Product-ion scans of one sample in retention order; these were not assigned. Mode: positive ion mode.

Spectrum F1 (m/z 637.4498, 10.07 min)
strong (>30%): 635.419 635.167 634.917 634.431 621.421 593.391 563.378 535.347 505.336 477.305 453.296 447.298 438.293 419.263 395.256 389.255 361.224 313.202 175.138 117.097
medium (5-30%): 634.764 634.096 424.274 409.273 380.249 331.213 233.179 186.130 157.129 157.111 115.081 87.052

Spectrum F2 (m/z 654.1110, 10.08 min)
strong (>30%): 654.112
medium (5-30%): 652.443 652.195 651.943 637.415 621.421 579.375 563.378 505.337 504.330 475.311 463.289 447.296 446.290 438.290 417.267 405.249 389.254 388.246 380.251 117.098
weak (<5%): 622.423 533.350 521.333 504.831 446.790 409.271 351.229 347.208 331.214 313.202 233.180 175.139 157.128

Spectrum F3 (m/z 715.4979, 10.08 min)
strong (>30%): 713.145 712.814 712.476 712.142 711.808 709.472 679.462 621.419 505.334 447.296 419.266 389.252 233.179 175.139 157.128 133.093 117.098 115.082 99.087 87.051
medium (5-30%): 711.452 695.454 681.449 653.415 651.433 637.415 623.401 607.404 579.371 563.380 491.319 477.305 475.313 375.236 177.119 89.067

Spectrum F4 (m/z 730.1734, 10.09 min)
strong (>30%): 727.483 727.153 726.817 726.481 697.441 679.462 621.415 563.375 505.334 447.293 389.247 233.181 177.119 175.139 157.129 133.093 117.098 115.082 99.088 87.051
medium (5-30%): 728.493 727.980 723.489 639.390 622.419 592.385 581.349 534.344 465.273 438.291 433.280 418.258 409.270 349.190 313.203

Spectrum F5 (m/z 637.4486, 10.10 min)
strong (>30%): 635.419 635.169 634.914 621.419 593.388 563.378 535.348 505.338 482.316 477.306 453.297 447.296 438.289 433.282 424.274 419.263 409.270 395.254 389.254 361.223 313.201 233.180 175.139 157.128 117.098 87.052
medium (5-30%): 634.430 506.339 380.251 351.229 115.082

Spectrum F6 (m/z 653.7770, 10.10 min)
strong (>30%): 653.777
medium (5-30%): 652.191 651.943 621.421 563.381 505.336 447.296 389.253 388.247
weak (<5%): 637.416 579.372 521.330 504.329 496.333 475.307 467.313 463.291 446.792 446.291 438.292 417.267 409.273 405.249 380.249 371.244 359.228 347.208 313.202 233.179 186.130 175.139 117.098

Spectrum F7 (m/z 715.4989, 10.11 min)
strong (>30%): 712.813 712.475 712.143 711.808 679.462 621.420 563.380 505.338 447.297 389.255 233.179 175.138 157.129 133.093 117.098 115.082 99.087
medium (5-30%): 711.450 653.409 607.403 541.354 537.330 491.319 483.307 479.291 454.283 438.292 433.277 425.268 421.243 409.270 402.263 396.246 375.237 371.246 363.203

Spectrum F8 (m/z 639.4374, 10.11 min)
strong (>30%): 639.436
medium (5-30%): 621.421 593.388 563.379 505.337 477.306 453.297 447.297 438.291 424.276 419.265 389.254 380.249 117.097
weak (<5%): 622.424 540.363 535.346 511.340 482.315 467.312 448.297 433.279 409.274 395.257 366.235 361.224 331.212 313.202 175.139 157.110

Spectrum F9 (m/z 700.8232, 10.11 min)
strong (>30%): 698.462 698.137 697.803 697.468 679.461 621.421 563.373 447.294 233.181 175.139 157.128 117.098 115.082
medium (5-30%): 698.958 695.453 667.425 665.446 651.427 549.363 535.346 521.333 505.335 490.318 463.287 461.293 446.292 433.281 419.263 405.251 389.256 133.093 99.087 87.051

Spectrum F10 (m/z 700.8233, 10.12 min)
strong (>30%): 698.464 698.136 697.803 697.469 679.460 667.423 621.419 607.401 563.376 549.362 519.336 505.337 491.321 490.315 461.292 447.295 438.292 433.281 432.273 424.275 419.266 389.254 233.180 177.118 175.139 157.128 133.093 117.098 115.082 99.087 89.067
medium (5-30%): 593.392 409.269

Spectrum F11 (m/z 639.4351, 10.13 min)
strong (>30%): 639.436
medium (5-30%): 621.417 593.387 563.379 505.335 482.318 477.307 453.295 447.296 424.274 419.266 409.269 395.256 389.253 361.223 175.139 117.098
weak (<5%): 535.345 511.337 482.819 467.312 453.797 438.292 380.251 375.241 366.234 313.204

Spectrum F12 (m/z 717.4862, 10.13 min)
strong (>30%): 717.485
medium (5-30%): 711.452 679.460 621.421 563.380 541.348 512.328 505.338 483.306 454.287 447.297 425.265 409.272 389.253 175.138 117.097 99.088
weak (<5%): 653.408 599.390 570.369 496.333 467.313 448.299 438.289 425.768 396.244 380.250 367.225 363.204 313.202 233.179 186.129 173.105 157.128 133.092 115.082

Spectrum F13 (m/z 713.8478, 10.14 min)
strong (>30%): 712.142 711.805 711.469 710.732 710.483 679.462 621.421 563.377 505.338 454.288 447.295 389.254 233.180 175.139 157.129 117.098
medium (5-30%): 711.234 710.981 688.136 687.802 653.412 541.352 512.329 483.309 438.290 433.279 425.267 421.244 409.272 396.244 331.212 186.130 177.118 133.093 115.083 99.087

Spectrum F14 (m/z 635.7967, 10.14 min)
strong (>30%): 621.419 593.386 563.378 535.351 505.337 477.305 467.309 453.296 447.297 424.275 419.264 409.274 395.253 389.254 380.252 361.223 175.139 157.128 117.098
medium (5-30%): 511.336 496.334 482.318 448.297 438.293 431.284 371.242 313.203

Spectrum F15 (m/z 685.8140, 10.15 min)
strong (>30%): 683.461 683.127 682.791 682.699 682.452 681.441 679.464 621.420 563.377 505.336 447.296 419.266 389.255 175.139 157.128 117.097 99.088
medium (5-30%): 683.799 665.448 651.431 637.417 623.397 593.389 535.349 507.319 468.304 449.275 446.289 439.282 433.282 424.277 409.269 391.232 361.225 115.082 89.068

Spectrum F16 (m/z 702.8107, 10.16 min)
strong (>30%): 702.810
medium (5-30%): 699.976 699.724 679.463 667.425 621.420 563.378 505.336 490.315 461.293 447.296 432.273 403.253 389.253 175.138 117.098
weak (<5%): 700.225 699.476 665.443 609.383 548.862 548.358 519.336 468.306 467.309 438.288 433.279 409.271 380.249 377.218 374.233 157.129 151.091 133.092 115.082 99.088

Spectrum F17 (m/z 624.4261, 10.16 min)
strong (>30%): 624.426
medium (5-30%): 621.420 447.295 389.255
weak (<5%): 622.424 607.405 563.378 549.364 506.341 505.338 491.320 489.325 467.313 460.304 438.290 433.284 431.784 431.284 409.273 402.262 380.251 375.240 373.243 371.248 331.214 313.203 175.138 157.127 117.098

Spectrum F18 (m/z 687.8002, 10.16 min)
strong (>30%): 687.799
medium (5-30%): 447.296 389.254 175.139 117.098
weak (<5%): 681.444 679.461 665.447 651.432 637.415 623.397 621.419 593.388 563.379 507.318 505.338 497.325 477.307 475.307 468.302 467.313 439.281 438.290 433.282 419.265 410.260 409.270 391.231 381.244 157.129 115.082 99.088

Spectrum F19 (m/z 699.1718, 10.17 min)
strong (>30%): 697.467 697.131 696.798 679.462 667.426 621.421 609.383 563.377 519.338 505.338 490.316 461.294 447.296 389.254 233.181 175.138 117.097 99.088
medium (5-30%): 607.406 549.360 548.358 467.313 438.289 435.260 432.272 409.268 403.252 380.253 377.218 374.233 371.245 313.203 157.127 151.091 133.093 115.081

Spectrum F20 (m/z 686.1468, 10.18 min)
strong (>30%): 683.460 683.129 682.790 681.441 679.463 623.401 621.422 565.357 563.377 526.346 507.316 505.337 497.325 468.303 449.277 447.293 439.283 433.280 417.270 410.262 409.271 389.253 380.248 233.181 175.139 157.129 117.098 115.082 99.087 87.051
medium (5-30%): 682.446 475.308 391.234

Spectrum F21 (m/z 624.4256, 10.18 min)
strong (>30%): 624.426
medium (5-30%): 621.417 447.295 389.254
weak (<5%): 622.426 607.402 563.378 549.363 518.347 505.339 491.322 489.327 467.310 460.806 460.305 438.290 433.281 431.280 409.268 402.263 380.252 375.238 373.242 371.243 331.210 313.203 233.181 186.130 175.138 117.098

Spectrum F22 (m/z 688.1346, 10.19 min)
strong (>30%): 688.134
medium (5-30%): 681.442 679.461 621.418 563.377 505.338 497.324 468.304 447.296 439.280 409.269 389.254 175.138 117.098
weak (<5%): 665.446 623.404 565.363 555.367 526.845 526.344 507.317 496.329 475.309 449.275 438.290 433.280 410.261 391.234 381.242 380.249 233.181 157.128 99.088

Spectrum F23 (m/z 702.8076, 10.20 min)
strong (>30%): 702.810
medium (5-30%): 699.976 699.725 699.473 679.461 621.421 563.380 548.356 519.337 505.338 490.315 461.296 447.296 438.291 432.276 409.269 403.253 389.254 377.220 151.091 117.098
weak (<5%): 700.224 667.423 609.383 564.381 551.345 491.320 467.312 435.259 380.251 374.233 371.245 313.203 186.130 175.139 157.126

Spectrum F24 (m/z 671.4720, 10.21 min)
strong (>30%): 669.439 668.785 668.451 668.119 651.428 637.414 621.419 579.370 563.378 505.338 504.331 491.320 463.291 447.294 446.290 433.280 417.268 409.272 405.249 389.253 175.138 157.128 117.098 115.082
medium (5-30%): 607.404 475.309 438.292 419.263 388.250 331.212 233.180 99.087

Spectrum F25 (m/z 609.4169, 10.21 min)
strong (>30%): 609.416
medium (5-30%): 563.379 505.337 447.296 389.254
weak (<5%): 603.407 564.380 525.357 506.343 496.834 496.334 487.324 467.813 467.311 448.301 438.794 438.291 429.286 409.770 409.271 380.251 371.244 351.230 331.212 313.203 233.181 186.128 175.139 157.109 117.097 115.082

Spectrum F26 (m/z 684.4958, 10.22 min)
strong (>30%): 682.789 682.454 682.122 681.446 679.462 621.417 563.379 505.339 468.303 447.296 439.283 410.261 391.234 389.254 175.138 117.098
medium (5-30%): 623.397 622.424 565.355 526.343 507.319 497.327 467.311 449.276 438.289 409.271 381.239 380.248 333.193 313.202 233.178 186.129 177.118 157.128 133.093 99.088

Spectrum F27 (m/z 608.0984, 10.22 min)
strong (>30%): 563.378 505.338 467.313 447.295 438.290 409.270 389.255 380.251 313.203 175.138 117.097
medium (5-30%): 605.414 605.081 564.382 554.376 525.856 525.352 506.344 503.321 496.331 467.816 448.299 438.793 429.287 409.774 390.255 371.244 351.228 331.213 233.180 157.128

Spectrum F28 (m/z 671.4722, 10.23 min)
strong (>30%): 668.450 637.417 621.419 579.373 563.379 533.351 521.331 505.337 475.310 463.291 447.295 446.291 417.267 405.249 389.254 347.208 233.180 175.138 117.098 115.082 99.088
medium (5-30%): 668.119 665.444 607.404 535.348 504.329 491.323 467.311 433.280 419.266 409.271 157.128 133.092

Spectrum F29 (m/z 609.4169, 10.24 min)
strong (>30%): 609.416
medium (5-30%): 563.380 505.337 467.313 447.296 389.255
weak (<5%): 603.414 564.382 554.377 525.355 506.340 503.324 496.333 467.811 448.298 438.793 438.292 429.285 409.773 409.272 400.266 390.260 380.752 380.249 371.244 351.229 331.214 313.202 233.178 186.131 175.139 157.128 117.098 99.088

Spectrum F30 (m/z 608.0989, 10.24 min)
strong (>30%): 563.379 505.336 496.336 467.313 447.295 438.291 409.271 389.255 380.249 331.214 313.203 175.139 117.097
medium (5-30%): 605.413 564.381 525.858 525.356 506.342 503.322 496.839 467.817 448.300 438.795 429.287 409.772 390.256 380.751 371.244 351.228 233.179 186.130 157.111

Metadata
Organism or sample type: Mus musculus
Mass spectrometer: impact
Study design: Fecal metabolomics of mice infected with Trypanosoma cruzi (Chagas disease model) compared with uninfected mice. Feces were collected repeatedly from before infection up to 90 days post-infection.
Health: Chagas disease (infected)
Material: feces
Method: LC-MS C18 positive ESI, maXis Impact
Treatment: Trypanosoma cruzi infection (CL+Luc)
Infection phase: pre
Extract: 50% methanol
Latitude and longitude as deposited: 32.84 N, 117.26 W
Time: day 0 post-infection
MassIVE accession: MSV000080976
